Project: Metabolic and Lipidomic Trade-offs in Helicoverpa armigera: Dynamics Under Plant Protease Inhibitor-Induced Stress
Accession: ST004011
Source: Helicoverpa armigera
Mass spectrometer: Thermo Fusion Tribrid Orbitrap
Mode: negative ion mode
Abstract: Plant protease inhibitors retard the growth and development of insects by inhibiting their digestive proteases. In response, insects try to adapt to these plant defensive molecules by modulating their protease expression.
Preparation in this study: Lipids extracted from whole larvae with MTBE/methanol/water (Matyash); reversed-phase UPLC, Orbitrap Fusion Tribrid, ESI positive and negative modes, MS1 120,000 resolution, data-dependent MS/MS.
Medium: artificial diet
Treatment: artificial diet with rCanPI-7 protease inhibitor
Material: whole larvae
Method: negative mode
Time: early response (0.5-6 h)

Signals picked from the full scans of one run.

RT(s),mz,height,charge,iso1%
356,279.2398,1.4e4,-,-
356,427.1632,1.1e4,-,-
356,790.5248,1.1e4,-,-
356,921.3915,1.0e4,-,-
356,885.1024,9.2e3,-,-
358,613.3144,7.6e4,1,36
358,532.3016,6.0e4,1,24
358,400.9087,5.1e4,-,-
358,338.1969,5.0e4,-,-
358,377.1634,4.3e4,-,-
358,600.2892,4.2e4,1,29
358,322.9133,3.6e4,-,-
358,668.2767,2.9e4,1,27
358,322.9040,2.3e4,-,-
358,691.3306,2.2e4,1,38
358,489.3038,2.0e4,-,-
358,804.2517,1.9e4,-,-
358,454.9264,1.9e4,-,-
358,534.1534,1.6e4,-,-
358,695.4116,1.6e4,-,-
358,660.3966,1.6e4,-,-
358,414.1266,1.4e4,-,-
358,249.9635,1.2e4,-,-
358,872.2387,1.2e4,-,-
358,755.1443,1.1e4,-,-
358,264.9341,1.1e4,-,-
359,354.3009,5.6e4,1,26
359,405.1607,4.1e4,-,-
359,736.2642,2.1e4,1,39
359,328.9032,1.2e4,-,-
359,438.2073,1.2e4,-,-
359,763.3986,1.0e4,-,-
359,891.1192,9.6e3,-,-
361,311.2013,9.8e3,-,-
363,659.3932,7.0e4,-,-
363,361.1628,5.1e4,1,17
363,919.4734,4.5e4,1,54
363,701.5107,3.5e4,1,44
363,447.1451,2.1e4,-,-
363,640.3335,1.4e4,-,-
